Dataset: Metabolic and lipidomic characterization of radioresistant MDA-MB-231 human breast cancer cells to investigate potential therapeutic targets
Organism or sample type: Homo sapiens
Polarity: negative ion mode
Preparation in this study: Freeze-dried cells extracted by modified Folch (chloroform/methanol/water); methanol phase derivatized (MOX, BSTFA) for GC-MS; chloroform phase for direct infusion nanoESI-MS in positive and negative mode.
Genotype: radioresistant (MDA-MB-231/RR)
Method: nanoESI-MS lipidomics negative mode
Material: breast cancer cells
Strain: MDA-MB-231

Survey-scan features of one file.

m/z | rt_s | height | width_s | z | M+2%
535.2 | 43 | 1.0e4 | 2 | - | -
594.4 | 43 | 7.6e3 | 4 | - | -
558.9 | 43 | 9.2e3 | 12 | - | -
564.0 | 43 | 1.6e4 | 9 | - | -
787.1 | 43 | 9.2e3 | 6 | - | -
584.9 | 44 | 1.9e4 | 19 | 1 | -
535.0 | 44 | 1.2e4 | 5 | - | -
885.7 | 44 | 7.6e3 | 2 | - | -
586.5 | 44 | 9.2e3 | 6 | - | -
585.2 | 44 | 1.5e4 | 3 | - | -
587.3 | 44 | 8.9e3 | 2 | - | -
535.0 | 44 | 1.2e4 | 5 | - | -
562.1 | 44 | 1.0e4 | 8 | - | -
582.7 | 44 | 7.5e3 | 1 | - | -
584.4 | 44 | 1.6e4 | 4 | - | -
537.1 | 45 | 1.5e4 | 4 | - | -
584.1 | 45 | 1.1e4 | 3 | - | -
586.1 | 45 | 9.2e3 | 3 | - | -
538.2 | 45 | 7.7e3 | 4 | - | -
885.5 | 45 | 8.7e3 | 5 | 1 | -
582.4 | 45 | 7.1e3 | 7 | - | -
564.6 | 45 | 1.2e4 | 2 | - | -
586.5 | 45 | 1.1e4 | 26 | - | -
565.9 | 45 | 7.3e3 | 2 | - | -
535.6 | 46 | 8.8e3 | 3 | - | -
536.0 | 46 | 8.4e3 | 3 | - | -
561.3 | 46 | 8.5e3 | 6 | - | -
537.0 | 46 | 1.6e4 | 7 | 1 | -
559.4 | 46 | 7.2e3 | 3 | - | -
539.1 | 46 | 7.1e3 | 10 | - | -
536.4 | 47 | 1.1e4 | 5 | - | -
747.6 | 47 | 7.4e3 | 4 | - | -
612.1 | 47 | 7.0e3 | 6 | - | -
565.0 | 47 | 1.5e4 | 5 | - | -
594.2 | 47 | 8.1e3 | 6 | - | -
562.1 | 47 | 1.3e4 | 11 | - | -
564.1 | 48 | 1.4e4 | 12 | - | -
566.2 | 48 | 8.6e3 | 10 | - | -
885.6 | 48 | 8.4e3 | 4 | - | -
587.2 | 48 | 1.0e4 | 3 | 1 | -
606.9 | 48 | 7.8e3 | 5 | - | -
585.1 | 48 | 1.9e4 | 2 | - | -
535.3 | 48 | 9.2e3 | 1 | - | -
747.6 | 48 | 8.4e3 | 5 | - | -
608.8 | 48 | 7.4e3 | 10 | - | -
584.4 | 48 | 1.2e4 | 1 | - | -
785.3 | 48 | 7.3e3 | 2 | - | -
760.0 | 48 | 8.4e3 | 14 | - | -
583.1 | 49 | 8.2e3 | 6 | - | -
535.1 | 49 | 1.2e4 | 6 | - | -
559.1 | 49 | 8.5e3 | 9 | 1 | -
566.2 | 49 | 8.2e3 | 2 | 1 | -
611.0 | 49 | 8.1e3 | 12 | - | -
561.0 | 50 | 9.3e3 | 8 | - | -
534.6 | 50 | 7.7e3 | 2 | - | -
536.0 | 50 | 7.2e3 | 12 | - | -
608.2 | 50 | 7.0e3 | 8 | - | -
786.7 | 50 | 1.1e4 | 4 | - | -
586.9 | 50 | 9.8e3 | 3 | - | -
785.8 | 50 | 1.2e4 | 5 | - | -
584.2 | 50 | 1.1e4 | 2 | - | -
789.4 | 50 | 7.6e3 | 10 | - | -
565.0 | 50 | 1.6e4 | 5 | - | -
558.7 | 50 | 8.0e3 | 6 | - | -
561.9 | 51 | 7.8e3 | 3 | - | -
537.2 | 51 | 1.5e4 | 1 | - | -
584.5 | 51 | 1.6e4 | 1 | - | -
785.3 | 51 | 7.5e3 | 3 | - | -
788.4 | 51 | 1.2e4 | 8 | - | -
594.2 | 51 | 8.9e3 | 8 | 1 | -
539.0 | 51 | 7.6e3 | 6 | - | -
582.4 | 51 | 7.3e3 | 4 | - | -
565.8 | 51 | 7.5e3 | 8 | - | -
787.0 | 51 | 1.1e4 | 6 | - | -
562.3 | 52 | 1.0e4 | 4 | - | -
760.2 | 52 | 8.2e3 | 18 | 1 | -
885.6 | 52 | 7.9e3 | 4 | - | -
608.9 | 52 | 7.9e3 | 13 | - | -
584.3 | 52 | 1.2e4 | 1 | - | -
885.6 | 52 | 1.0e4 | 2 | - | -
787.9 | 53 | 9.6e3 | 9 | - | -
610.4 | 53 | 7.5e3 | 27 | - | -
610.2 | 53 | 7.3e3 | 17 | - | -
565.1 | 53 | 1.6e4 | 4 | - | -
582.9 | 53 | 8.0e3 | 9 | - | -
610.7 | 53 | 7.6e3 | 3 | - | -
566.0 | 54 | 8.9e3 | 9 | - | -
583.2 | 54 | 7.5e3 | 12 | - | -
537.2 | 54 | 1.5e4 | 2 | - | -
563.3 | 54 | 2.0e4 | 1 | - | -
885.5 | 54 | 9.0e3 | 3 | - | -
610.9 | 54 | 7.6e3 | 22 | - | -
536.2 | 54 | 8.5e3 | 15 | - | -
537.0 | 55 | 1.6e4 | 5 | 1 | -
565.0 | 55 | 1.6e4 | 2 | - | -
785.4 | 55 | 7.8e3 | 2 | - | -
535.0 | 55 | 1.2e4 | 8 | - | -
788.4 | 55 | 1.2e4 | 7 | - | -
558.9 | 55 | 8.2e3 | 11 | - | -
584.9 | 55 | 1.8e4 | 6 | - | -
807.6 | 55 | 7.2e3 | 21 | - | -
785.6 | 55 | 1.1e4 | 3 | - | -
585.7 | 55 | 9.6e3 | 6 | - | -
747.6 | 55 | 8.1e3 | 9 | 1 | -
594.2 | 55 | 8.0e3 | 3 | - | -
586.5 | 56 | 1.1e4 | 6 | - | -
760.5 | 56 | 8.7e3 | 9 | - | -
539.0 | 56 | 7.6e3 | 9 | - | -
786.1 | 56 | 1.2e4 | 24 | - | -
562.8 | 56 | 2.0e4 | 3 | - | -
564.2 | 56 | 1.4e4 | 17 | - | -
585.2 | 56 | 1.5e4 | 1 | - | -
787.4 | 56 | 8.0e3 | 3 | - | -
583.8 | 56 | 9.0e3 | 11 | - | -
786.7 | 57 | 9.3e3 | 3 | - | -
562.1 | 57 | 1.0e4 | 5 | - | -
563.8 | 57 | 9.4e3 | 1 | - | -
586.7 | 57 | 1.1e4 | 19 | - | -
582.7 | 57 | 7.7e3 | 9 | - | -
594.1 | 57 | 9.4e3 | 2 | 1 | -
561.1 | 57 | 9.5e3 | 12 | - | -
535.4 | 57 | 8.7e3 | 1 | - | -
536.2 | 57 | 8.8e3 | 8 | - | -
537.0 | 58 | 1.4e4 | 4 | - | -
786.1 | 58 | 1.2e4 | 1 | - | -
608.7 | 58 | 7.6e3 | 24 | - | -
561.0 | 58 | 8.8e3 | 12 | - | -
584.1 | 58 | 1.3e4 | 3 | - | -
612.1 | 58 | 7.1e3 | 5 | - | -
563.0 | 58 | 2.3e4 | 20 | - | -
611.1 | 59 | 7.6e3 | 3 | - | -
559.3 | 59 | 7.5e3 | 4 | - | -
785.4 | 59 | 7.3e3 | 2 | - | -
585.2 | 59 | 1.6e4 | 2 | - | -
562.1 | 60 | 1.3e4 | 12 | - | -
788.2 | 60 | 1.1e4 | 8 | - | -
566.0 | 60 | 9.3e3 | 13 | - | -
564.5 | 60 | 1.1e4 | 3 | - | -
582.5 | 60 | 7.7e3 | 11 | - | -
584.2 | 60 | 1.3e4 | 3 | - | -
536.5 | 60 | 8.6e3 | 2 | - | -
787.8 | 60 | 8.5e3 | 2 | - | -
747.6 | 60 | 8.1e3 | 5 | - | -
786.0 | 60 | 1.2e4 | 2 | - | -
788.6 | 60 | 1.1e4 | 6 | - | -
558.9 | 60 | 7.9e3 | 11 | - | -
608.8 | 60 | 7.5e3 | 5 | - | -
565.0 | 61 | 1.6e4 | 13 | 1 | -
787.0 | 61 | 7.4e3 | 1 | - | -
535.1 | 61 | 1.3e4 | 20 | - | -
563.9 | 61 | 1.3e4 | 3 | - | -
807.8 | 61 | 7.7e3 | 2 | - | -
537.0 | 61 | 1.5e4 | 6 | - | -
759.9 | 61 | 7.5e3 | 11 | - | -
563.1 | 62 | 2.1e4 | 7 | - | -
534.7 | 62 | 9.0e3 | 2 | - | -
556.9 | 62 | 7.4e3 | 8 | - | -
536.4 | 62 | 7.6e3 | 1 | - | -
610.3 | 62 | 7.4e3 | 4 | - | -
585.7 | 62 | 7.5e3 | 2 | - | -
564.7 | 62 | 1.2e4 | 2 | - | -
608.8 | 62 | 7.7e3 | 6 | - | -
608.3 | 62 | 7.1e3 | 8 | - | -
594.2 | 63 | 9.5e3 | 6 | 1 | -
561.2 | 63 | 8.5e3 | 3 | - | -
610.2 | 63 | 7.2e3 | 4 | - | -
787.3 | 63 | 7.3e3 | 1 | - | -
885.7 | 63 | 7.7e3 | 2 | - | -
536.2 | 63 | 8.8e3 | 8 | - | -
786.2 | 64 | 1.2e4 | 15 | 1 | -
788.2 | 64 | 1.0e4 | 3 | - | -
563.9 | 64 | 1.3e4 | 3 | - | -
584.0 | 64 | 1.0e4 | 5 | - | -
594.2 | 64 | 8.7e3 | 5 | - | -
608.8 | 64 | 8.1e3 | 4 | - | -
537.3 | 64 | 1.4e4 | 2 | - | -
786.2 | 64 | 1.3e4 | 14 | - | -
760.2 | 64 | 8.1e3 | 18 | - | -
561.8 | 64 | 7.9e3 | 6 | - | -
509.0 | 65 | 6.9e3 | 12 | - | -
611.2 | 65 | 7.1e3 | 9 | - | -
584.7 | 65 | 1.9e4 | 15 | - | -
537.1 | 65 | 1.7e4 | 8 | - | -
558.9 | 65 | 8.3e3 | 17 | - | -
564.7 | 65 | 1.2e4 | 1 | - | -
561.0 | 65 | 9.0e3 | 9 | - | -
608.6 | 65 | 7.5e3 | 25 | - | -
535.9 | 65 | 7.8e3 | 6 | - | -
584.3 | 65 | 9.8e3 | 1 | - | -
536.7 | 65 | 1.2e4 | 1 | - | -
786.8 | 66 | 9.6e3 | 11 | - | -
582.9 | 66 | 8.3e3 | 14 | - | -
585.7 | 66 | 7.8e3 | 2 | - | -
563.0 | 66 | 2.2e4 | 6 | - | -
586.7 | 66 | 1.1e4 | 9 | - | -
586.1 | 66 | 1.1e4 | 14 | - | -
584.8 | 66 | 1.9e4 | 11 | - | -
885.7 | 66 | 9.0e3 | 3 | - | -
610.5 | 66 | 7.2e3 | 17 | - | -
885.5 | 67 | 1.0e4 | 15 | 1 | -
566.2 | 67 | 8.5e3 | 7 | - | -
786.5 | 67 | 1.1e4 | 3 | - | -
584.0 | 67 | 1.1e4 | 3 | - | -
539.1 | 67 | 7.3e3 | 5 | 1 | -
565.1 | 67 | 1.5e4 | 3 | - | -
535.3 | 67 | 9.8e3 | 2 | - | -
585.5 | 68 | 1.3e4 | 1 | - | -
594.2 | 68 | 8.6e3 | 3 | - | -
559.1 | 68 | 7.0e3 | 1 | - | -
534.6 | 68 | 7.2e3 | 1 | - | -
788.4 | 68 | 1.2e4 | 8 | - | -
747.5 | 68 | 7.7e3 | 6 | 1 | -
610.9 | 68 | 7.2e3 | 12 | - | -
536.7 | 68 | 1.4e4 | 2 | - | -
787.9 | 68 | 7.6e3 | 1 | - | -
561.5 | 69 | 7.0e3 | 2 | - | -
559.4 | 69 | 7.0e3 | 7 | - | -
786.2 | 69 | 1.1e4 | 2 | - | -
563.2 | 69 | 2.2e4 | 1 | - | -
585.1 | 69 | 1.7e4 | 2 | - | -
594.4 | 69 | 7.7e3 | 1 | - | -
561.0 | 69 | 7.9e3 | 13 | - | -
611.2 | 69 | 7.5e3 | 10 | - | -
583.1 | 70 | 8.3e3 | 5 | - | -
539.1 | 70 | 7.0e3 | 7 | - | -
565.0 | 70 | 1.6e4 | 6 | - | -
594.1 | 70 | 8.6e3 | 7 | - | -
760.4 | 70 | 7.7e3 | 16 | - | -
788.2 | 70 | 9.9e3 | 5 | - | -
608.2 | 70 | 7.2e3 | 13 | - | -
586.2 | 70 | 1.0e4 | 12 | - | -
788.5 | 71 | 1.2e4 | 9 | - | -
562.1 | 71 | 9.6e3 | 4 | - | -
566.1 | 71 | 8.6e3 | 8 | - | -
536.3 | 71 | 7.4e3 | 7 | - | -
885.6 | 71 | 8.8e3 | 3 | - | -
585.8 | 71 | 8.7e3 | 1 | - | -
561.2 | 71 | 8.3e3 | 5 | - | -
565.9 | 71 | 8.2e3 | 1 | - | -
563.0 | 71 | 2.4e4 | 6 | - | -
606.9 | 71 | 7.1e3 | 9 | - | -
584.1 | 71 | 1.2e4 | 8 | - | -
535.3 | 72 | 9.6e3 | 1 | - | -
609.1 | 72 | 7.7e3 | 10 | - | -
537.1 | 72 | 1.5e4 | 10 | - | -
562.8 | 72 | 1.8e4 | 1 | - | -
584.3 | 72 | 1.2e4 | 2 | - | -
562.3 | 72 | 8.9e3 | 2 | - | -
564.2 | 72 | 1.4e4 | 15 | - | -
785.2 | 72 | 7.5e3 | 4 | - | -
785.8 | 72 | 1.1e4 | 5 | - | -
585.7 | 73 | 8.7e3 | 3 | - | -
563.9 | 73 | 1.3e4 | 8 | - | -
535.9 | 73 | 7.2e3 | 10 | - | -
584.8 | 73 | 1.8e4 | 14 | - | -
786.5 | 73 | 1.0e4 | 2 | - | -
885.5 | 73 | 7.4e3 | 2 | - | -
609.1 | 73 | 7.0e3 | 4 | - | -
760.2 | 73 | 7.4e3 | 5 | - | -
562.0 | 74 | 1.0e4 | 5 | - | -
718.6 | 74 | 7.0e3 | 7 | 1 | -
785.5 | 74 | 9.5e3 | 2 | - | -
608.8 | 74 | 7.4e3 | 1 | - | -
586.9 | 74 | 1.0e4 | 7 | 1 | -
564.7 | 74 | 1.6e4 | 25 | - | -
594.2 | 74 | 8.3e3 | 4 | - | -
537.2 | 75 | 1.6e4 | 2 | - | -
535.1 | 75 | 1.2e4 | 11 | - | -
608.7 | 75 | 8.1e3 | 7 | - | -
787.0 | 75 | 8.7e3 | 18 | - | -
536.1 | 75 | 1.0e4 | 13 | - | -
558.9 | 75 | 8.0e3 | 15 | - | -
539.2 | 76 | 6.9e3 | 7 | 1 | -
610.3 | 76 | 7.1e3 | 9 | - | -
786.0 | 76 | 1.3e4 | 15 | - | -
787.5 | 76 | 7.3e3 | 10 | - | -
747.6 | 76 | 9.1e3 | 4 | - | -
760.4 | 76 | 7.6e3 | 5 | - | -
582.6 | 76 | 7.9e3 | 7 | - | -
536.1 | 76 | 7.7e3 | 7 | - | -
582.8 | 77 | 8.8e3 | 13 | - | -
583.9 | 77 | 8.5e3 | 7 | - | -
594.2 | 77 | 8.5e3 | 4 | - | -
788.4 | 77 | 1.1e4 | 3 | - | -
788.1 | 77 | 8.0e3 | 1 | - | -
760.0 | 77 | 7.8e3 | 6 | 1 | -
785.3 | 77 | 7.3e3 | 4 | - | -
562.0 | 77 | 9.0e3 | 5 | - | -
534.8 | 77 | 9.7e3 | 2 | - | -
885.6 | 77 | 9.0e3 | 8 | - | -
610.9 | 77 | 7.0e3 | 16 | - | -
786.2 | 77 | 1.2e4 | 7 | - | -
566.2 | 77 | 7.9e3 | 7 | - | -
562.2 | 78 | 1.1e4 | 8 | - | -
610.9 | 78 | 7.6e3 | 10 | - | -
563.7 | 78 | 1.1e4 | 2 | - | -
564.7 | 78 | 1.6e4 | 9 | - | -
585.8 | 78 | 1.4e4 | 7 | - | -
785.5 | 78 | 9.7e3 | 3 | - | -
584.5 | 78 | 1.2e4 | 1 | - | -
585.1 | 78 | 1.9e4 | 6 | 1 | -
566.1 | 78 | 9.1e3 | 5 | 1 | -
788.0 | 78 | 8.3e3 | 2 | - | -
564.5 | 78 | 1.1e4 | 7 | - | -
586.7 | 79 | 1.1e4 | 10 | 1 | -
585.7 | 79 | 8.2e3 | 5 | - | -
563.0 | 79 | 2.2e4 | 15 | 1 | -
537.0 | 79 | 1.5e4 | 4 | - | -
788.1 | 79 | 9.9e3 | 3 | - | -
747.6 | 79 | 7.9e3 | 14 | - | -
587.1 | 79 | 1.0e4 | 6 | - | -
536.5 | 79 | 9.4e3 | 2 | - | -
537.0 | 80 | 1.5e4 | 6 | 1 | -
535.2 | 80 | 9.7e3 | 2 | - | -
564.1 | 80 | 1.5e4 | 8 | - | -
788.2 | 80 | 1.1e4 | 8 | - | -
583.0 | 80 | 7.8e3 | 7 | - | -
585.1 | 81 | 1.7e4 | 2 | - | -
885.6 | 81 | 7.8e3 | 5 | - | -
562.4 | 81 | 1.1e4 | 3 | - | -
534.5 | 81 | 7.2e3 | 4 | - | -
610.6 | 81 | 8.6e3 | 5 | - | -
760.3 | 81 | 7.2e3 | 9 | 1 | -
760.5 | 81 | 7.1e3 | 7 | - | -
594.2 | 82 | 9.0e3 | 7 | - | -
558.9 | 82 | 8.2e3 | 16 | - | -
578.1 | 82 | 7.7e3 | 10 | - | -
788.5 | 82 | 1.2e4 | 7 | - | -
535.2 | 82 | 9.2e3 | 1 | - | -
785.4 | 82 | 7.7e3 | 1 | - | -
586.0 | 82 | 8.7e3 | 1 | - | -
584.1 | 83 | 9.8e3 | 5 | - | -
787.7 | 83 | 7.3e3 | 2 | - | -
584.9 | 83 | 1.7e4 | 3 | - | -
587.1 | 83 | 9.9e3 | 4 | - | -
786.6 | 83 | 1.0e4 | 3 | - | -
785.9 | 83 | 1.3e4 | 8 | - | -
565.3 | 83 | 1.3e4 | 1 | - | -
539.0 | 84 | 7.8e3 | 13 | - | -
566.3 | 84 | 7.5e3 | 2 | - | -
586.2 | 84 | 1.1e4 | 12 | - | -
539.2 | 84 | 6.9e3 | 3 | - | -
586.3 | 84 | 9.5e3 | 14 | - | -
582.9 | 84 | 8.4e3 | 10 | - | -
760.0 | 84 | 7.0e3 | 7 | - | -
561.4 | 84 | 8.6e3 | 18 | - | -
536.0 | 85 | 7.2e3 | 13 | - | -
562.0 | 85 | 9.1e3 | 8 | - | -
608.9 | 85 | 7.9e3 | 13 | - | -
586.4 | 85 | 1.1e4 | 13 | 1 | -
566.1 | 85 | 8.7e3 | 7 | 1 | -
535.0 | 86 | 1.2e4 | 8 | - | -
586.9 | 86 | 9.5e3 | 4 | - | -
582.9 | 86 | 8.2e3 | 12 | - | -
610.1 | 86 | 6.9e3 | 5 | - | -
560.8 | 86 | 8.5e3 | 5 | - | -
564.4 | 86 | 1.2e4 | 1 | - | -
584.1 | 86 | 9.1e3 | 3 | - | -
760.0 | 86 | 7.9e3 | 9 | 1 | -
585.8 | 86 | 1.1e4 | 4 | - | -
786.9 | 87 | 9.7e3 | 7 | - | -
534.6 | 87 | 7.7e3 | 1 | - | -
785.4 | 87 | 7.4e3 | 2 | - | -
609.0 | 87 | 8.2e3 | 7 | - | -
787.9 | 87 | 1.0e4 | 5 | - | -
587.2 | 87 | 9.3e3 | 5 | 1 | -
885.7 | 87 | 8.1e3 | 4 | - | -
564.0 | 88 | 1.4e4 | 13 | - | -
566.1 | 88 | 8.4e3 | 3 | - | -
539.0 | 88 | 7.2e3 | 10 | - | -
584.9 | 88 | 2.0e4 | 9 | - | -
785.9 | 88 | 1.1e4 | 3 | - | -
586.5 | 88 | 7.4e3 | 2 | - | -
584.2 | 88 | 1.2e4 | 4 | - | -
586.4 | 88 | 1.2e4 | 12 | - | -
608.7 | 88 | 7.5e3 | 5 | - | -
594.3 | 88 | 7.6e3 | 4 | - | -
566.0 | 89 | 8.7e3 | 8 | - | -
537.0 | 89 | 1.6e4 | 11 | - | -
610.7 | 89 | 7.1e3 | 10 | - | -
562.6 | 89 | 1.5e4 | 2 | - | -
561.1 | 89 | 9.3e3 | 10 | - | -
536.3 | 89 | 8.1e3 | 7 | - | -
563.0 | 89 | 2.2e4 | 12 | - | -
786.4 | 89 | 1.3e4 | 18 | - | -
586.6 | 89 | 1.1e4 | 10 | - | -
610.1 | 90 | 8.7e3 | 13 | - | -
536.7 | 90 | 1.2e4 | 5 | - | -
788.6 | 90 | 9.2e3 | 2 | - | -
606.9 | 90 | 6.9e3 | 9 | - | -
885.6 | 90 | 9.4e3 | 10 | - | -
565.0 | 90 | 1.7e4 | 8 | 1 | -
788.4 | 90 | 1.2e4 | 11 | - | -
559.0 | 90 | 8.1e3 | 4 | - | -
609.1 | 90 | 7.4e3 | 14 | - | -
786.1 | 90 | 1.3e4 | 6 | - | -
609.2 | 90 | 8.0e3 | 3 | - | -
537.2 | 91 | 1.3e4 | 2 | - | -
788.1 | 91 | 8.6e3 | 3 | 1 | -
584.9 | 91 | 1.8e4 | 8 | - | -
